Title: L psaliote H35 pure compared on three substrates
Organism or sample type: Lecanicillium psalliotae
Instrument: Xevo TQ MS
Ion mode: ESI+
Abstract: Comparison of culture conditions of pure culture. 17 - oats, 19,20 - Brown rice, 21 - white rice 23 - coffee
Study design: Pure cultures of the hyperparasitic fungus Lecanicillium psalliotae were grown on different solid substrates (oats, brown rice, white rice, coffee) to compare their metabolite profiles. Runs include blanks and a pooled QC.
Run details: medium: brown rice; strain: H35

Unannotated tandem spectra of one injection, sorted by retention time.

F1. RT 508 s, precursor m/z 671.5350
Ion m/z	Height
165.0961	15
184.0750	22
211.1331	21
227.1284	19
263.1454	37
319.2070	16
319.2263	14
333.2020	35
335.2146	100
335.2655	18
335.2851	58
354.2751	20
355.2820	13
375.2592	11
389.2287	25
390.2842	11
391.2433	28
393.2607	41
399.2454	16
400.2251	11
416.2676	13
431.2658	15
468.3698	14
481.3794	22
483.3668	17
541.3826	15
543.3284	23
543.3636	76
543.3879	26
544.3602	24
544.3878	34
545.3816	12
627.4502	16
637.4611	14
638.4783	11
655.4861	31

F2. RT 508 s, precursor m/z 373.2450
Ion m/z	Height
81.0705	72
121.1074	20
122.0742	75
191.1090	100
192.1130	23
261.0878	14
261.1309	22
264.1038	27
266.9908	17
267.9938	24
305.0148	23
305.0805	16
306.2484	27
307.0794	14
335.2866	23
355.0615	23
357.0836	16

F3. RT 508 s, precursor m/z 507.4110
Ion m/z	Height
97.1046	4
105.0729	28
106.0738	11
109.0687	5
112.9892	3
121.0993	13
125.0986	10
133.0929	7
185.0074	3
223.1039	4
239.2472	11
240.2410	4
299.9955	3
300.0075	4
304.1122	7
313.2848	6
321.1707	6
341.2639	3
373.9104	3
396.3206	3
460.3921	4
465.3364	4
466.2958	6
469.3748	3
470.3401	3
488.3693	4
507.4035	100

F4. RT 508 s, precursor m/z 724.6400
Ion m/z	Height
262.2536	100
263.2569	18
280.2637	6
300.2921	4
532.5088	5
544.5098	43
545.5164	24
546.5234	28
547.5366	6
562.5169	7
563.5234	5

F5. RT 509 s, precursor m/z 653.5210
Ion m/z	Height
317.2089	100
318.2111	8
373.2343	52
374.2389	4
613.4003	9

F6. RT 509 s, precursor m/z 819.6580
Ion m/z	Height
123.1178	13
135.0431	25
145.0289	43
146.0270	19
163.1529	12
164.0412	18
164.0587	19
191.1136	11
223.1517	12
261.2274	25
265.1128	16
311.0889	17
339.1703	14
367.2423	14
385.2091	12
393.1293	13
423.3531	34
449.2635	16
494.3879	12
505.3292	17
523.3110	13
531.3808	12
537.3076	100
540.3169	13
570.7480	13
631.4702	15
658.5095	13
674.4858	11
674.5964	20
687.4506	34
687.5415	19
764.5609	22
803.5501	21
804.3790	19
804.4459	16
817.5856	28

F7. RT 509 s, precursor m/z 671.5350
Ion m/z	Height
184.0733	48
263.1247	12
292.2047	16
322.1715	15
333.1953	36
333.2115	46
335.2164	54
335.2320	15
335.2658	12
335.2865	12
336.2199	32
339.2993	12
371.2798	19
377.2668	25
391.2482	25
391.2985	11
393.2907	11
395.2721	17
399.2411	16
467.3802	19
469.3690	11
493.4067	13
500.3524	17
533.4110	25
534.3985	11
541.3996	17
543.3621	100
544.3651	28
581.3788	12
582.3970	19
583.4366	13
655.4845	13

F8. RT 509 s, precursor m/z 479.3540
Ion m/z	Height
74.0617	8
100.0784	8
118.0878	5
119.0909	6
142.1228	100
143.1257	11
174.1472	81
175.1441	9
175.1543	8
209.1738	5
307.2651	72
308.2677	14
380.3159	28
381.3226	13
479.3475	98

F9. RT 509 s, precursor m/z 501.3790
Ion m/z	Height
103.1313	3
149.1001	4
157.1125	1
163.1520	2
177.1268	1
187.1177	2
227.1124	2
275.1930	2
277.1753	2
299.1026	2
315.2183	2
347.1755	2
373.2973	2
402.3390	1
417.1949	4
429.3415	2
429.3752	2
460.3105	2
461.3389	4
462.3717	2
482.4090	1
484.4456	1
487.2874	1
501.3772	100

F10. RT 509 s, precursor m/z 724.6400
Ion m/z	Height
245.2264	4
262.2528	100
263.2572	18
280.2599	7
300.2926	4
544.5079	39
545.5136	18
546.5278	10
547.5264	6
562.5170	7

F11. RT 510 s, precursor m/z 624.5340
Ion m/z	Height
313.2741	7
313.2867	9
319.2269	100
320.2267	20
343.2275	10

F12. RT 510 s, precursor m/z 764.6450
Ion m/z	Height
763.5502	1
764.5652	100

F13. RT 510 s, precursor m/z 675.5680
Ion m/z	Height
327.2940	26
337.2375	100
349.1178	25
377.2358	30
394.2657	29
479.3329	38
490.3710	25
501.3649	31
505.3785	34
533.3861	27
543.3702	26
544.3617	37
545.3738	25
613.4877	31
667.1281	26
673.5026	68

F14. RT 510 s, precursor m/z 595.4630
Ion m/z	Height
93.0690	34
111.1111	23
133.0995	14
135.1163	13
139.0087	13
161.1283	11
173.1334	28
187.1467	21
191.1080	11
201.1584	11
279.2391	18
280.2378	10
281.0541	17
299.2004	23
301.2152	36
317.2117	58
318.2103	11
319.2206	69
320.2249	33
321.2388	100
325.1963	20
334.1985	20
353.2414	12
371.3319	11
487.2694	11
525.3212	12
525.3467	21
541.4495	14
553.3489	11
554.3301	14
554.3556	25
554.4784	17
577.4169	43
578.4180	13
578.4748	12
593.4792	11

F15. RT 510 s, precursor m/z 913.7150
Ion m/z	Height
484.3119	20
598.3563	49
631.3304	86
637.4637	16
657.3428	40
685.3737	100
685.4038	29
686.3593	42
751.5191	21
911.5784	16

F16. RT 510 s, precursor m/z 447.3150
Ion m/z	Height
93.0664	30
133.1039	38
165.0893	45
171.0618	28
187.0389	35
188.0486	48
221.1909	28
223.1259	36
225.1058	27
263.1732	36
283.2705	55
291.1527	38
360.3102	28
371.3359	34
377.2766	85
399.3726	81
407.3922	100
420.3777	47
429.3727	30
445.3779	34

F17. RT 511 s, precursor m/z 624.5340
Ion m/z	Height
319.2248	100
320.2260	13

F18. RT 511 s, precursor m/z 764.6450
Ion m/z	Height
764.5646	100
764.7161	1
764.8053	1

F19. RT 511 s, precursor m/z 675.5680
Ion m/z	Height
133.0907	24
184.0718	49
185.1308	23
290.2174	28
336.2284	31
337.2343	100
338.2392	52
339.2307	28
376.2682	30
381.3451	29
393.3194	31
394.3566	27
395.2690	28
520.3916	52
543.3465	50
543.4072	66
544.3428	33
544.3779	54
567.4133	31
600.4175	90

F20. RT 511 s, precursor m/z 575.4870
Ion m/z	Height
279.2438	86
319.2219	100
319.2417	72
320.2282	39
334.3058	39
341.2832	82
391.3228	81
422.2397	96
478.3339	49
495.3002	42
557.4636	93

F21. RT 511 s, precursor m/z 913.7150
Ion m/z	Height
504.5284	13
523.2694	14
631.3233	34
633.3329	13
657.3328	19
685.3758	100
685.5048	47
686.3517	16
686.3924	18

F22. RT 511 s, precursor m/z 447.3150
Ion m/z	Height
105.0662	40
109.1042	77
120.0925	85
137.9536	52
143.0639	100
149.1323	37
152.1560	60
161.0577	35
161.1307	55
164.1171	42
171.0633	47
177.1355	35
187.0311	35
230.1160	55
253.1521	37
273.1182	85
287.1872	52
301.2979	37
315.2333	45
321.2465	67
391.2868	42
400.3589	42
403.3862	55
405.4230	37
409.3156	40
411.3307	40
414.3369	57
415.3201	77
429.3781	62
433.2208	40
433.3228	45

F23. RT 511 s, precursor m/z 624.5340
Ion m/z	Height
319.2246	100
320.2280	12

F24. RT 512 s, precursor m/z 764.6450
Ion m/z	Height
763.5532	1
764.5649	100
764.6505	1

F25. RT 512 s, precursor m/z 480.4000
Ion m/z	Height
126.1008	14
133.0916	56
142.1274	41
157.1006	15
161.1323	32
174.1506	21
177.1108	16
191.0956	29
198.1115	20
223.1467	21
225.2352	16
265.2579	13
307.2619	98
313.2870	13
359.2043	29
380.3131	37
427.2741	57
428.2891	22
439.3210	15
440.3689	34
440.3945	29
441.2692	15
441.2964	15
441.3211	100
441.3441	62
441.4116	19
442.3237	25
462.2027	20
463.3699	14
480.4039	21

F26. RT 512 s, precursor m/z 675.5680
Ion m/z	Height
95.0878	20
184.0758	60
261.2321	40
299.2375	34
335.1944	19
336.2163	19
337.2332	94
339.2566	43
340.2843	100
349.2591	23
353.2757	21
377.2708	29
379.0815	20
394.2673	20
491.3735	25
505.3539	22
523.3676	26
544.3580	29
586.4117	28
618.5102	26
633.4744	21
656.4958	46
657.3545	31
657.5159	24
658.4817	19
673.4973	99

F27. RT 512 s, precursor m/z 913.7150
Ion m/z	Height
119.0904	17
631.3350	18
685.3873	100
686.3900	10
751.5125	16
911.4974	11

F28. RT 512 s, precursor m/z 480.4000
Ion m/z	Height
81.0571	9
89.0581	28
121.1024	13
133.0880	8
177.1183	26
191.0949	12
196.1251	17
213.1273	8
217.1249	13
217.1969	26
243.2433	16
245.1008	10
259.1238	8
265.2186	8
283.1857	18
313.1532	12
365.2305	13
397.2983	14
411.2916	10
419.3086	24
423.3618	9
427.2782	9
430.3211	9
438.3092	10
440.0517	7
441.3341	100
441.3701	8
442.3391	17
443.3473	16
462.3779	10
463.3641	10

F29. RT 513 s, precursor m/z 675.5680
Ion m/z	Height
72.0860	24
184.0737	63
196.1258	19
243.2115	27
244.2255	34
262.1798	24
282.2274	20
337.2393	99
338.2050	39
339.2463	21
339.2879	55
381.2904	24
381.3072	52
395.2809	44
418.0290	29
421.2631	20
421.2768	24
421.3007	36
475.3276	26
505.3831	56
533.3881	73
534.3893	25
535.3728	22
545.3508	48
545.3834	25
617.5266	20
635.4456	23
643.4805	22
656.4927	31
657.4882	100
673.4981	58

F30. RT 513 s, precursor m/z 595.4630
Ion m/z	Height
133.1024	14
137.1315	16
149.0563	8
156.0818	8
163.1496	20
227.1715	42
243.2210	9
245.2221	8
265.2281	28
281.0473	9
299.2046	14
299.2429	8
301.2262	16
317.2050	50
317.2482	21
318.2156	8
320.2290	9
321.2369	36
337.2711	8
339.2832	7
341.2133	12
356.0646	12
523.3816	17
539.3307	21
539.4161	36
548.1895	7
553.3461	100
553.4147	7
553.5659	14
553.8260	11
554.3563	61
555.3591	10
556.3494	6
570.4708	7
577.4172	13
578.4005	8

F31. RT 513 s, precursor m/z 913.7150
Ion m/z	Height
631.3262	45
658.3340	20
685.3813	100
685.4106	27
686.3843	38
895.6977	22

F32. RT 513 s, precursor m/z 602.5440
Ion m/z	Height
306.2803	100
307.2823	19
324.2914	8

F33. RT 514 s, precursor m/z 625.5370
Ion m/z	Height
319.2250	100
320.2279	18

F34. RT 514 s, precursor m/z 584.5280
Ion m/z	Height
62.0639	7
119.0832	8
149.0980	7
186.1534	14
217.1929	8
219.1749	9
259.2187	7
261.2258	12
278.2329	10
292.2631	8
304.2521	26
304.2686	66
305.2731	12
306.2782	100
307.2827	8
307.3018	13
308.3082	7
313.2682	12
322.2744	58
323.2769	8
324.2977	17
345.3028	8
377.3197	7
404.3028	8
434.3906	15
440.2784	11
442.4042	8
472.4219	12
474.2907	7
514.4397	8
540.4969	13
555.4434	9
566.4800	17
566.5031	18
567.4897	18
568.4963	16

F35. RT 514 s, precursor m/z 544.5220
Ion m/z	Height
262.2533	100
263.2580	21
431.2384	5

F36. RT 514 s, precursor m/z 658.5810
Ion m/z	Height
102.1217	12
227.1997	18
331.0946	25
349.2310	22
353.2633	100
354.2696	36
361.3265	18
375.2169	14
379.3328	20
397.3450	47
477.6752	13
616.3671	13
620.4969	13
627.4224	27
641.4899	15

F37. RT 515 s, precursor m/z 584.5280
Ion m/z	Height
62.0638	8
109.0972	5
109.1101	5
119.0897	9
145.0987	4
161.1333	5
168.1358	12
186.1551	4
240.1921	4
255.1749	6
257.1898	6
278.2422	5
281.1082	5
304.2316	4
304.2629	73
306.2788	100
307.2851	27
308.2679	5
308.2994	5
312.2943	6
318.2836	5
322.2536	16
322.2753	24
324.2888	38
325.2949	5
348.3293	6
374.3253	5
413.3581	8
430.3186	5
501.4341	4
514.4246	6
529.4523	5
545.3795	7
566.4805	10
566.5087	9
567.5034	6

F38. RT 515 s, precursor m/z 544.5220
Ion m/z	Height
93.0757	6
182.1894	5
246.2297	22
262.2316	8
262.2544	100
263.2603	12
309.0968	8
431.2370	4
506.3128	4
528.4261	5

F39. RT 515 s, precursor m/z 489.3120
Ion m/z	Height
67.0554	6
105.0745	7
109.1005	9
119.0851	4
137.1373	6
151.1450	6
265.0648	10
265.2611	7
321.1264	41
322.1322	9
377.1872	100
378.1906	27
433.2474	39
434.2596	9
435.2495	6
473.3643	13

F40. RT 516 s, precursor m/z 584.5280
Ion m/z	Height
98.0582	8
149.1372	6
177.1179	6
197.1364	6
213.1656	5
214.1839	9
219.1788	8
223.1521	7
229.2005	8
241.1983	7
244.2115	5
255.2069	5
261.2190	11
263.2318	6
266.2429	10
304.2641	59
305.2572	15
306.2496	10
306.2790	100
307.2831	25
322.2707	24
323.3219	6
324.2842	48
352.3274	7
427.3825	9
432.3314	5
460.3799	6
468.3715	9
473.2887	6
486.4359	5
523.4287	9
547.3613	7
556.4641	6
556.5010	8
566.4962	33
567.4908	14
